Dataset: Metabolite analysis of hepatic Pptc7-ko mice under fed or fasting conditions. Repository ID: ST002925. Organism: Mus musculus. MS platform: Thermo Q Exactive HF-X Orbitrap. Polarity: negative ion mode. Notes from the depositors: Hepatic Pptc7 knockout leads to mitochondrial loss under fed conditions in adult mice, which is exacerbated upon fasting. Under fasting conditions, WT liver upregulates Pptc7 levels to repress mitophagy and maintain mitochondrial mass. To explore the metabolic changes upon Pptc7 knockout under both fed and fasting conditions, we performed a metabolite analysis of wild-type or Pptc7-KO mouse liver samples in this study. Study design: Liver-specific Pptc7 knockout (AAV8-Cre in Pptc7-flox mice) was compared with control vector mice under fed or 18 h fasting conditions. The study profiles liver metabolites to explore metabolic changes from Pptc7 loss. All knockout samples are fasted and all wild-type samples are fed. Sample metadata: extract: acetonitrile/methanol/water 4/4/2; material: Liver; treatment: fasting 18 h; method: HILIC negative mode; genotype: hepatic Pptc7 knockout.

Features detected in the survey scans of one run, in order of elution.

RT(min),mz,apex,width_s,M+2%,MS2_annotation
0.46,456.279,8.8e6,2,-,
0.46,458.295,6.0e6,2,-,
0.46,484.310,6.0e6,2,-,
0.46,409.226,5.1e6,3,-,
0.47,311.168,1.2e8,2,4,
0.47,405.222,6.1e7,3,5,
0.47,297.153,4.3e7,2,-,
0.47,485.281,1.2e7,4,-,
0.47,403.264,1.0e7,3,-,
0.47,602.446,9.8e6,2,-,
0.47,82.953,8.1e6,29,-,
0.47,655.421,8.1e6,3,-,
0.47,277.144,7.1e6,2,-,
0.47,428.247,5.9e6,2,-,
0.47,430.263,5.4e6,2,-,
0.47,165.040,5.2e6,3,-,
0.47,616.462,5.0e6,3,-,
0.48,301.159,8.1e7,2,3,
0.48,390.239,4.6e7,2,-,
0.48,249.149,4.5e7,2,-,
0.48,618.477,4.2e7,2,9,
0.48,233.154,2.2e7,2,-,
0.48,604.461,2.1e7,2,9,
0.48,632.493,7.6e6,2,-,
0.48,89.023,7.6e6,4,-,
0.48,378.232,6.7e6,2,-,
0.48,205.159,6.6e6,2,-,
0.48,449.180,5.5e6,2,-,
0.48,112.984,5.5e6,2,-,
0.49,374.244,1.8e9,3,3,
0.49,434.265,2.0e8,3,4,
0.49,437.240,5.0e7,4,4,
0.49,296.099,4.0e7,2,9,
0.49,417.250,2.7e7,3,-,
0.49,244.101,1.8e7,2,-,
0.49,303.200,1.5e7,2,-,
0.49,211.133,1.4e7,2,-,
0.49,373.776,1.1e7,2,-,
0.49,283.110,9.5e6,2,-,
0.49,749.497,9.2e6,2,-,
0.49,395.243,9.1e6,2,-,
0.49,291.200,7.9e6,3,-,
0.49,116.927,7.3e6,33,-,
0.49,374.707,7.0e6,2,-,
0.49,188.111,6.7e6,2,-,
0.49,419.211,6.3e6,2,-,
0.49,305.215,5.4e6,3,-,
0.49,388.155,5.3e6,2,-,
0.49,497.294,5.2e6,3,-,
0.49,499.310,5.0e6,3,-,
0.50,275.168,4.3e7,2,14,
0.50,377.069,2.4e7,3,-,
0.50,197.096,1.5e7,2,-,
0.50,82.953,8.7e6,4,-,
0.50,277.184,8.5e6,3,-,
0.50,350.200,7.0e6,2,-,
0.50,223.028,6.3e6,4,-,
0.50,221.154,5.5e6,2,-,
0.50,232.979,5.2e6,5,-,
0.50,289.962,2.9e8,3,13,
0.50,187.006,8.0e7,4,5,
0.50,165.978,7.3e7,3,8,
0.50,172.957,3.9e7,5,-,
0.50,410.221,1.5e7,3,33,
0.50,333.988,1.2e7,2,-,
0.50,653.301,1.1e7,2,-,
0.50,154.946,7.0e6,5,-,
0.50,276.070,6.8e6,2,-,
0.50,312.076,6.8e6,2,-,
0.51,678.485,7.9e7,2,-,
0.51,676.469,3.8e7,3,-,
0.51,385.236,1.8e7,2,-,
0.51,399.220,1.2e7,2,-,
0.51,397.205,9.2e6,3,-,
0.51,383.220,6.7e6,2,-,
0.51,308.190,5.9e6,2,-,
0.51,129.055,5.2e6,3,-,
0.52,303.233,4.4e8,3,2,
0.52,299.201,4.1e8,2,-,
0.52,432.221,2.2e8,2,-,
0.52,434.237,1.8e8,2,-,
0.52,410.237,6.7e7,2,-,
0.52,473.217,6.5e7,2,5,
0.52,280.122,6.0e7,2,4,C11H22NO5S-
0.52,309.280,3.8e7,2,-,
0.52,674.453,3.4e7,2,-,
0.52,331.264,2.7e7,2,-,
0.52,351.054,1.8e7,3,-,
0.52,695.452,1.5e7,2,-,
0.52,267.114,1.4e7,2,-,
0.52,717.437,1.4e7,2,-,
0.52,436.253,1.1e7,2,-,
0.52,239.128,8.7e6,2,-,
0.52,412.253,8.5e6,2,-,
0.52,363.252,7.2e6,2,-,
0.52,311.295,6.7e6,2,-,
0.52,416.283,5.4e6,2,-,
0.52,715.421,5.2e6,2,-,
0.52,456.202,5.2e6,2,-,
0.52,449.174,5.2e6,2,-,
0.53,327.233,1.4e9,2,2,FA 22:6; C22H32O2 [M-H]-
0.53,281.248,6.9e8,2,2,
0.53,279.233,6.8e8,3,-,
0.53,386.237,3.1e8,2,-,
0.53,301.217,3.1e8,4,-,
0.53,388.253,2.0e8,2,-,
0.53,362.237,1.4e8,2,3,
0.53,329.248,1.1e8,2,-,
0.53,283.264,1.0e8,2,-,
0.53,384.221,7.6e7,2,-,
0.53,408.221,5.4e7,2,-,
0.53,305.248,2.8e7,2,-,
0.53,382.205,2.6e7,2,-,
0.53,390.269,1.9e7,2,-,
0.53,307.264,1.3e7,2,-,
0.53,315.233,8.8e6,3,-,
0.53,208.101,7.9e6,2,-,
0.53,654.485,7.1e6,2,-,
0.53,409.237,6.1e6,2,-,
0.53,267.233,5.8e6,3,-,
0.53,402.232,5.0e6,4,-,
0.54,255.233,4.0e8,2,-,
0.54,273.985,3.0e8,3,8,C9H8NO5S2-
0.54,332.190,1.5e8,2,-,
0.54,253.217,1.3e8,2,-,
0.54,360.221,1.1e8,2,4,
0.54,277.217,1.1e8,2,-,
0.54,356.190,1.1e8,2,-,
0.54,354.174,1.0e8,2,-,
0.54,358.205,9.5e7,2,-,
0.54,330.174,9.3e7,3,-,
0.54,334.205,4.4e7,2,-,
0.54,275.201,2.4e7,2,-,
0.54,225.185,2.2e7,2,-,
0.54,251.201,2.0e7,2,-,
0.54,227.201,2.0e7,2,-,
0.54,400.216,1.1e7,2,-,
0.54,344.190,9.9e6,2,-,
0.54,325.217,6.3e6,2,-,
0.54,315.196,5.4e6,3,-,
0.55,172.991,4.9e7,4,5,C6H6O4S [M-H]-
0.55,223.170,2.1e7,2,-,
0.55,249.186,1.2e7,2,-,
0.55,352.159,1.0e7,2,-,
0.55,344.153,9.4e6,3,-,
0.55,199.170,7.4e6,3,-,
0.56,112.985,4.6e9,3,-,
0.56,226.978,1.9e8,3,-,
0.56,248.960,1.8e8,2,-,
0.56,68.995,7.4e7,3,-,
0.56,150.001,6.1e7,2,3,
0.56,384.935,2.9e7,2,-,
0.56,304.158,2.3e7,3,-,
0.56,154.973,1.7e7,2,-,
0.56,520.910,1.3e7,2,-,
0.56,328.158,1.3e7,3,-,
0.56,764.551,1.1e7,2,-,
0.56,197.962,1.0e7,2,-,
0.56,297.243,9.8e6,4,-,
0.56,306.174,9.4e6,2,-,
0.56,264.934,9.2e6,3,-,
0.56,372.185,8.5e6,3,-,
0.56,197.154,7.0e6,2,-,
0.56,321.043,5.7e7,2,-,
0.56,736.519,4.2e7,2,-,
0.56,202.054,1.5e7,2,-,
0.56,200.989,5.5e6,2,-,
0.57,819.517,1.9e7,2,-,
0.57,346.169,8.9e6,2,-,
0.57,492.278,6.1e6,2,-,
0.57,494.294,5.9e6,3,-,
0.58,241.181,7.4e6,3,-,
0.58,239.165,7.1e6,2,-,
0.58,455.265,6.8e6,2,-,
0.58,285.207,6.4e6,2,-,
0.58,385.223,6.1e6,2,-,
0.58,295.228,5.9e6,4,-,
0.58,269.212,5.8e6,3,-,
0.58,457.281,5.5e6,2,-,
0.58,271.228,5.2e6,3,-,
0.58,213.149,5.0e6,2,-,
0.59,297.134,2.8e7,3,-,C15H21O6-
0.59,200.129,1.2e7,3,-,
0.59,357.155,7.8e6,3,-,
0.59,619.289,6.5e6,3,-,
0.60,596.288,7.9e6,4,7,
0.62,141.016,9.5e7,5,1,
0.62,194.988,1.2e7,9,-,
0.63,197.963,1.1e7,8,-,
0.64,146.965,3.6e7,10,-,
0.64,762.508,3.2e7,6,26,PE 38:6; C43H74NO8P [M-H]-
0.64,885.550,2.3e7,4,19,
0.64,766.539,1.3e7,5,12,
0.64,834.529,1.0e7,4,17,
0.64,738.508,9.4e6,6,-,PE 36:4; C41H74NO8P [M-H]-
0.64,788.524,7.7e6,5,-,
0.64,790.539,6.2e6,5,18,
0.64,714.508,5.1e6,6,15,
0.68,273.985,3.0e7,4,9,C9H8NO5S2-
0.70,112.985,1.3e9,5,-,
0.70,68.995,1.8e7,5,-,
0.73,321.044,2.1e7,4,4,
0.74,200.989,5.6e6,4,-,
0.80,89.023,8.6e6,59,-,
0.81,172.957,2.6e7,55,-,
0.81,154.946,5.2e6,45,-,
0.82,119.034,1.1e7,61,-,
0.83,181.991,5.0e6,4,5,
0.87,232.859,1.6e7,5,12,
0.90,229.057,1.1e7,3,-,C7H9N4O5-
0.96,297.134,5.3e7,3,2,C15H21O6-
0.96,357.155,1.7e7,3,3,C17H25O8-
1.10,129.055,9.2e6,9,-,C6H9O3-
1.11,153.981,9.9e6,7,-,
1.12,496.274,9.4e6,15,-,
1.12,747.518,6.8e6,6,13,PG 34:1; C40H77O10P [M-H]-
1.15,241.083,6.3e6,8,-,
1.17,111.019,1.8e7,8,-,
1.17,134.046,1.1e7,14,-,C5H4N5-
1.18,196.028,5.1e6,17,-,
1.19,131.070,6.0e6,30,-,C6H11O3-
1.21,82.953,2.0e7,6,-,
1.21,84.950,6.9e6,6,-,
1.31,110.957,4.2e7,5,9,
1.36,110.975,2.2e7,5,5,
1.38,513.272,1.3e7,18,-,
1.41,194.012,8.9e6,15,6,C5H8NO5S-
1.43,212.002,3.8e7,5,4,C8H6NO4S-
1.54,498.289,7.3e7,21,4,
1.55,210.007,1.5e7,14,1,C5H8NO6S-
1.58,143.990,9.0e6,42,-,
1.59,244.897,7.4e6,7,-,
1.61,146.965,8.0e7,31,1,
1.61,290.063,6.5e6,14,-,
1.72,512.269,4.7e7,12,-,
1.73,140.968,8.7e6,5,9,C2H5O3S2-
1.73,119.975,5.0e6,42,-,
1.83,156.963,5.0e7,6,9,
1.83,106.980,5.3e6,8,-,
1.90,101.023,1.6e7,14,-,C4H5O3-
1.92,200.002,7.9e6,9,-,
1.94,131.070,1.4e7,16,-,C6H11O3-
1.94,121.028,8.1e6,12,-,
1.98,514.284,1.6e8,19,4,
1.99,210.044,6.4e6,11,4,C6H12NO5S-
2.13,885.550,7.2e6,16,18,
2.17,117.055,9.2e7,18,1,C5H9O3-
2.21,116.928,1.5e7,27,-,
2.24,370.868,1.0e7,11,18,
2.24,73.028,5.9e6,6,-,
2.25,232.924,8.9e7,17,-,
2.25,310.902,4.8e7,14,-,
2.25,292.891,3.8e7,14,-,
2.25,172.097,2.3e7,35,-,
2.25,255.233,2.2e7,34,2,
2.25,292.946,1.8e7,14,-,
2.25,404.033,1.6e7,8,5,
2.25,762.508,1.5e7,32,-,PE 38:6; C43H74NO8P [M-H]-
2.25,283.264,1.4e7,31,2,
2.25,233.924,1.4e7,17,-,
2.25,766.539,1.2e7,18,13,
2.25,99.008,1.2e7,8,-,
2.25,311.901,1.0e7,12,-,
2.25,234.921,9.1e6,17,-,
2.25,293.891,7.9e6,12,-,
2.25,131.034,7.4e6,7,-,
2.25,738.508,6.8e6,18,-,PE 36:4; C41H74NO8P [M-H]-
2.25,312.898,6.2e6,12,-,
2.25,200.129,6.0e6,7,-,
2.25,714.508,5.1e6,24,-,
2.28,172.957,4.4e7,24,-,
2.28,434.861,6.6e6,37,16,
2.29,154.946,8.3e6,24,-,
2.29,232.979,6.6e6,23,-,
2.32,314.928,7.9e6,26,-,
2.37,326.110,4.3e7,22,-,
2.39,266.089,1.3e7,22,-,
2.39,327.114,5.2e6,22,-,
2.40,134.046,9.2e7,23,-,
2.40,195.087,6.1e6,21,-,
2.45,208.064,5.0e6,14,6,
2.49,329.085,1.7e7,16,-,
2.49,516.288,5.0e6,23,-,
2.56,302.066,1.0e7,11,-,
2.67,117.055,5.3e7,28,-,C5H9O3-
2.73,122.975,1.4e7,65,-,C2H3O4S-
2.74,163.017,7.8e6,19,5,C4H7N2O3S-
2.83,75.008,9.6e6,25,-,
2.85,103.003,7.8e6,25,-,
3.05,512.269,4.4e7,33,-,
3.05,254.981,1.1e7,20,5,C6H7O9S-
3.05,347.073,5.9e6,11,3,
3.20,293.052,6.3e6,21,-,
3.21,92.024,5.4e6,23,-,
3.22,135.030,1.8e8,23,-,C5H3N4O-
3.24,379.101,1.3e7,14,2,
3.32,306.058,4.5e7,25,2,
3.36,110.024,5.6e6,19,4,
3.37,243.062,1.0e8,22,1,
3.37,381.006,7.3e6,10,5,
3.37,487.131,5.0e6,9,-,
3.39,325.065,8.4e6,19,-,
3.39,303.083,7.6e6,20,-,
3.40,208.028,7.0e6,29,5,
3.45,87.008,1.4e7,33,2,
3.56,115.039,6.1e6,28,-,
3.60,140.985,5.7e6,6,-,
3.68,140.985,7.4e6,10,-,
4.08,151.025,2.0e8,27,-,C5H3N4O2-
4.10,152.028,1.2e7,26,-,
4.10,325.041,1.0e7,22,-,
4.20,172.097,8.0e6,64,-,
4.36,94.980,5.8e6,41,-,
4.40,514.284,5.6e7,92,4,
4.48,78.918,5.1e6,4,-,
4.51,188.017,1.0e7,62,-,
4.56,185.042,9.9e6,66,-,
4.57,103.039,2.4e8,66,-,
4.57,229.069,1.2e7,41,-,
4.60,104.042,1.1e7,66,-,
4.79,295.067,7.4e6,49,-,
4.80,80.916,6.6e7,20,-,
4.80,78.918,6.1e7,20,-,
4.80,272.944,1.1e7,20,-,
4.85,270.946,1.1e7,20,-,
5.00,129.018,5.1e6,167,-,C5H5O4-
5.33,166.017,2.1e8,41,5,
5.33,223.082,2.3e7,20,-,C8H15O7-
6.28,158.081,5.3e6,76,-,C7H12NO3-
6.36,788.524,1.2e7,18,-,
6.49,790.539,1.4e7,17,16,PE 40:6; C45H78NO8P [M-H]-
6.54,514.284,8.4e7,48,-,
6.55,766.540,3.7e7,12,13,
6.55,764.520,1.8e7,16,-,
6.60,762.509,8.7e7,11,-,PE 38:6; C43H74NO8P [M-H]-
6.64,738.508,2.8e7,10,-,PE 36:4; C41H74NO8P [M-H]-
6.77,740.524,1.7e7,8,-,PE 36:3; C41H76NO8P [M-H]-
6.78,742.539,1.4e7,8,13,
6.83,714.508,3.5e7,7,14,PE 34:2; C39H74NO8P [M-H]-
6.84,233.924,6.2e6,25,-,
6.87,146.965,5.9e7,93,-,
6.92,254.015,4.2e7,160,-,
6.97,155.001,5.0e7,338,4,
6.97,172.957,4.1e7,23,-,
6.97,154.947,7.6e6,21,-,
6.97,232.979,6.2e6,21,-,
7.03,883.535,9.9e6,4,-,PI 38:5; C47H81O13P [M-H]-
7.03,866.587,6.9e6,8,-,
7.03,868.607,6.3e6,8,-,C48H87NO10P-
7.03,237.091,6.1e6,17,6,
7.04,885.551,1.3e8,4,17,
7.07,864.577,2.7e7,8,-,
7.07,840.577,2.3e7,7,-,
7.08,857.519,1.6e7,3,-,
7.09,142.998,2.0e7,13,1,C5H3O5-
7.09,162.022,8.5e6,12,-,C5H8NO3S-
7.09,173.008,8.2e6,31,2,
7.12,844.607,8.9e6,7,17,C46H87NO10P-
7.12,859.532,5.0e6,5,-,
7.13,814.561,5.9e6,7,-,
7.14,816.577,9.2e7,6,26,C42H80NO8P [M+CH3COO]-
7.14,236.004,1.6e7,45,2,C6H6NO9-
7.14,799.561,6.0e6,7,24,
7.15,742.540,1.2e7,7,24,
7.15,833.519,5.1e6,3,18,PI 34:2; C43H79O13P [M-H]-
7.18,267.073,3.9e7,5,1,
7.19,232.924,1.2e7,6,-,
7.22,146.965,6.5e7,12,-,
7.22,254.015,3.4e7,11,2,
7.22,143.990,8.1e6,153,-,
7.35,868.607,8.1e6,2,15,C48H87NO10P-
7.36,864.576,3.6e7,3,23,
7.37,840.576,1.6e7,4,-,
7.39,152.001,1.6e7,7,4,C3H6NO4S-
7.39,235.973,8.8e6,21,-,
7.40,842.589,6.1e6,4,-,
7.41,124.990,8.0e7,6,4,
7.41,844.606,5.4e6,3,17,C46H87NO10P-
7.43,816.577,4.4e7,3,26,C42H80NO8P [M+CH3COO]-
7.43,144.066,2.1e7,8,1,C6H10NO3-
7.43,151.060,9.9e6,5,-,
7.43,742.539,5.1e6,3,22,
7.51,141.016,1.4e8,50,-,
7.51,217.002,2.2e7,44,1,
7.51,254.015,2.0e7,10,-,
7.51,156.990,7.7e6,50,-,
7.51,253.031,6.6e6,8,2,
7.51,223.019,5.3e6,27,-,
7.54,146.965,8.0e7,32,-,
7.64,188.017,1.3e7,12,-,
7.67,185.042,4.2e7,9,-,
7.68,229.069,4.6e7,6,1,C8H14NaO6-
7.69,103.039,7.9e8,8,1,
7.75,281.248,2.1e7,3,-,
7.77,279.233,1.6e7,3,-,
7.79,255.233,3.3e7,3,1,
7.79,236.004,1.8e7,30,2,
7.79,174.001,1.6e7,7,1,
7.79,173.008,9.4e6,18,5,C6H5O6-
7.79,263.041,5.6e6,7,-,C9H11O9-
